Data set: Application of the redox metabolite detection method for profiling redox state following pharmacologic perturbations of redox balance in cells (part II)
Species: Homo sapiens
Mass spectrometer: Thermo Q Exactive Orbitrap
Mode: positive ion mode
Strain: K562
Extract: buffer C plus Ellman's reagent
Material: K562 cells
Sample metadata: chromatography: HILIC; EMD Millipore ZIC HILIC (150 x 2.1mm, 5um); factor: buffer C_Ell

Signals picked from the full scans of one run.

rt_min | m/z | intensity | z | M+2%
3.15 | 693.560 | 9.3e4 | - | -
3.15 | 233.914 | 9.3e4 | - | -
3.15 | 796.616 | 8.2e4 | - | -
3.15 | 444.331 | 8.1e4 | - | -
3.15 | 175.119 | 8.0e4 | - | -
3.15 | 429.278 | 7.4e4 | - | -
3.15 | 719.541 | 6.7e4 | - | -
3.15 | 437.345 | 6.6e4 | - | -
3.15 | 644.997 | 6.5e4 | - | -
3.18 | 79.019 | 4.1e5 | - | -
3.18 | 158.154 | 3.5e5 | - | -
3.18 | 377.044 | 2.6e5 | - | -
3.18 | 97.076 | 1.9e5 | - | -
3.18 | 141.066 | 1.5e5 | - | -
3.18 | 393.018 | 1.4e5 | - | -
3.18 | 816.642 | 1.2e5 | - | -
3.18 | 474.378 | 1.0e5 | - | -
3.18 | 708.542 | 1.0e5 | - | -
3.18 | 814.685 | 9.8e4 | - | -
3.18 | 251.185 | 9.5e4 | - | -
3.18 | 748.579 | 9.5e4 | - | -
3.18 | 161.092 | 9.1e4 | - | -
3.18 | 87.399 | 9.1e4 | - | -
3.18 | 794.537 | 5.9e4 | - | -
3.22 | 400.120 | 3.2e5 | 1 | -
3.22 | 272.112 | 2.5e5 | - | -
3.22 | 126.066 | 1.4e5 | - | -
3.22 | 836.960 | 1.2e5 | - | -
3.22 | 172.169 | 7.2e4 | - | -
3.22 | 120.056 | 7.1e4 | - | -
3.26 | 290.123 | 5.3e5 | - | -
3.26 | 244.154 | 2.9e5 | - | -
3.26 | 480.948 | 1.9e5 | - | -
3.26 | 111.092 | 9.5e4 | - | -
3.26 | 203.183 | 8.3e4 | - | -
3.29 | 482.905 | 6.6e5 | 1 | 15
3.29 | 504.887 | 2.2e5 | - | -
3.29 | 498.879 | 1.8e5 | - | -
3.29 | 159.117 | 7.7e4 | - | -
3.29 | 442.912 | 6.5e4 | - | -
3.29 | 344.227 | 5.6e4 | - | -
3.29 | 400.243 | 5.4e4 | - | -
3.33 | 269.138 | 4.3e5 | - | -
3.33 | 234.133 | 2.6e5 | - | -
3.33 | 163.133 | 2.0e5 | - | -
3.33 | 147.076 | 1.8e5 | - | -
3.33 | 374.062 | 1.4e5 | - | -
3.33 | 197.103 | 1.1e5 | - | -
3.33 | 610.182 | 1.0e5 | - | -
3.33 | 842.659 | 8.1e4 | - | -
3.33 | 866.623 | 6.9e4 | - | -
3.33 | 126.055 | 6.5e4 | - | -
3.33 | 785.650 | 6.4e4 | - | -
3.36 | 252.053 | 2.6e5 | - | -
3.36 | 314.195 | 2.0e5 | - | -
3.36 | 127.039 | 1.7e5 | - | -
3.36 | 414.169 | 1.5e5 | - | -
3.36 | 172.097 | 1.4e5 | - | -
3.36 | 235.169 | 1.1e5 | - | -
3.36 | 804.987 | 9.9e4 | - | -
3.36 | 932.830 | 8.9e4 | - | -
3.36 | 325.142 | 8.8e4 | - | -
3.36 | 328.011 | 8.4e4 | - | -
3.36 | 852.574 | 8.4e4 | - | -
3.36 | 481.941 | 7.9e4 | - | -
3.36 | 304.247 | 7.8e4 | - | -
3.36 | 461.254 | 7.7e4 | - | -
3.36 | 415.211 | 7.7e4 | - | -
3.36 | 708.510 | 7.3e4 | - | -
3.36 | 526.431 | 7.0e4 | - | -
3.36 | 234.185 | 6.2e4 | - | -
3.36 | 160.133 | 6.2e4 | - | -
3.36 | 209.153 | 6.0e4 | - | -
3.36 | 100.076 | 5.7e4 | - | -
3.40 | 472.915 | 3.4e5 | - | -
3.40 | 158.117 | 1.0e5 | - | -
3.40 | 74.099 | 7.8e4 | - | -
3.40 | 218.138 | 7.7e4 | - | -
3.40 | 179.107 | 7.4e4 | - | -
3.40 | 251.127 | 5.4e4 | - | -
3.44 | 391.072 | 1.9e5 | - | -
3.44 | 438.378 | 9.0e4 | - | -
3.44 | 205.086 | 8.4e4 | - | -
3.44 | 477.151 | 7.5e4 | - | -
3.44 | 270.141 | 7.1e4 | - | -
3.44 | 195.101 | 7.0e4 | - | -
3.47 | 375.098 | 1.2e6 | 1 | -
3.47 | 355.112 | 6.7e5 | 1 | -
3.47 | 709.195 | 4.0e5 | 1 | -
3.47 | 803.041 | 2.7e5 | 1 | -
3.47 | 228.232 | 2.3e5 | - | -
3.47 | 154.061 | 2.1e5 | - | -
3.47 | 331.108 | 1.9e5 | - | -
3.47 | 153.066 | 1.7e5 | - | -
3.47 | 245.149 | 1.7e5 | - | -
3.47 | 645.064 | 1.4e5 | - | -
3.47 | 273.184 | 1.2e5 | - | -
3.47 | 136.021 | 1.1e5 | - | -
3.47 | 532.439 | 1.1e5 | - | -
3.47 | 383.217 | 1.1e5 | - | -
3.47 | 447.347 | 8.9e4 | - | -
3.47 | 330.008 | 8.3e4 | - | -
3.47 | 208.100 | 8.1e4 | - | -
3.47 | 685.095 | 8.1e4 | - | -
3.47 | 74.060 | 7.6e4 | - | -
3.47 | 690.213 | 6.7e4 | - | -
3.47 | 233.092 | 5.8e4 | - | -
3.51 | 170.072 | 3.2e5 | - | -
3.51 | 426.205 | 2.1e5 | - | -
3.51 | 286.103 | 1.7e5 | - | -
3.51 | 488.357 | 1.2e5 | - | -
3.54 | 689.214 | 2.7e5 | - | -
3.54 | 146.027 | 2.3e5 | - | -
3.54 | 449.981 | 2.2e5 | - | -
3.54 | 232.142 | 2.2e5 | - | -
3.54 | 399.126 | 1.8e5 | - | -
3.54 | 219.174 | 1.5e5 | - | -
3.54 | 911.849 | 9.9e4 | - | -
3.54 | 91.054 | 9.5e4 | - | -
3.54 | 119.089 | 9.1e4 | - | -
3.54 | 173.081 | 8.4e4 | - | -
3.54 | 364.136 | 8.2e4 | - | -
3.58 | 900.858 | 7.7e5 | 1 | 30
3.58 | 134.060 | 7.6e5 | - | -
3.58 | 170.075 | 6.2e5 | - | -
3.58 | 170.088 | 5.5e5 | - | -
3.58 | 662.020 | 5.1e5 | 1 | -
3.58 | 599.056 | 4.2e5 | 1 | -
3.58 | 229.154 | 3.5e5 | - | -
3.58 | 124.076 | 3.4e5 | - | -
3.58 | 478.000 | 2.5e5 | - | -
3.58 | 121.039 | 2.3e5 | - | -
3.58 | 446.225 | 1.7e5 | - | -
3.58 | 170.140 | 1.6e5 | - | -
3.58 | 233.151 | 1.5e5 | - | -
3.58 | 916.831 | 1.4e5 | - | -
3.58 | 896.845 | 1.4e5 | - | -
3.58 | 142.086 | 1.4e5 | - | -
3.58 | 507.924 | 1.2e5 | - | -
3.58 | 195.076 | 8.6e4 | - | -
3.58 | 212.090 | 8.5e4 | - | -
3.58 | 551.986 | 7.7e4 | - | -
3.58 | 86.060 | 7.5e4 | - | -
3.61 | 113.071 | 4.1e5 | - | -
3.61 | 910.847 | 2.9e5 | - | -
3.61 | 171.078 | 2.8e5 | - | -
3.61 | 85.028 | 1.4e5 | - | -
3.61 | 344.181 | 1.3e5 | - | -
3.61 | 901.952 | 1.2e5 | - | -
3.61 | 701.557 | 8.9e4 | - | -
3.61 | 311.122 | 7.3e4 | - | -
3.65 | 283.103 | 5.9e5 | - | -
3.65 | 118.122 | 4.2e5 | - | -
3.65 | 125.090 | 3.5e5 | - | -
3.65 | 139.050 | 2.0e5 | - | -
3.65 | 123.091 | 1.7e5 | - | -
3.65 | 330.190 | 1.0e5 | - | -
3.65 | 690.214 | 8.9e4 | - | -
3.68 | 151.061 | 9.2e5 | - | -
3.68 | 312.129 | 4.1e5 | - | -
3.68 | 182.165 | 9.8e4 | - | -
3.68 | 175.119 | 7.6e4 | - | -
3.72 | 150.112 | 1.0e6 | - | -
3.72 | 532.014 | 8.1e5 | 1 | -
3.72 | 502.040 | 6.9e5 | - | -
3.72 | 468.903 | 6.7e5 | 1 | -
3.72 | 449.980 | 3.4e5 | - | -
3.72 | 473.980 | 2.7e5 | - | -
3.72 | 894.848 | 2.7e5 | - | -
3.72 | 445.927 | 2.5e5 | - | -
3.72 | 523.955 | 2.2e5 | - | -
3.72 | 97.652 | 2.0e5 | - | -
3.72 | 191.164 | 1.6e5 | - | -
3.72 | 97.651 | 1.6e5 | - | -
3.72 | 83.060 | 1.5e5 | - | -
3.72 | 167.081 | 1.4e5 | - | -
3.72 | 422.976 | 1.3e5 | - | -
3.72 | 179.106 | 1.2e5 | - | -
3.72 | 201.024 | 1.0e5 | - | -
3.72 | 180.088 | 8.7e4 | - | -
3.72 | 97.762 | 7.7e4 | - | -
3.75 | 449.967 | 1.1e6 | - | -
3.75 | 874.923 | 1.0e6 | - | -
3.75 | 199.027 | 3.1e5 | - | -
3.75 | 122.096 | 2.6e5 | - | -
3.75 | 868.885 | 2.4e5 | - | -
3.75 | 421.334 | 1.7e5 | - | -
3.75 | 209.102 | 1.5e5 | - | -
3.75 | 823.537 | 1.4e5 | - | -
3.75 | 158.096 | 9.2e4 | - | -
3.75 | 80.020 | 8.5e4 | - | -
3.75 | 87.398 | 7.3e4 | - | -
3.79 | 688.216 | 8.4e5 | - | -
3.79 | 277.198 | 3.9e5 | - | -
3.79 | 138.102 | 3.7e5 | - | -
3.79 | 214.091 | 3.0e5 | - | -
3.79 | 111.493 | 2.7e5 | - | -
3.79 | 131.034 | 2.7e5 | - | -
3.79 | 171.138 | 1.7e5 | - | -
3.79 | 503.042 | 1.5e5 | - | -
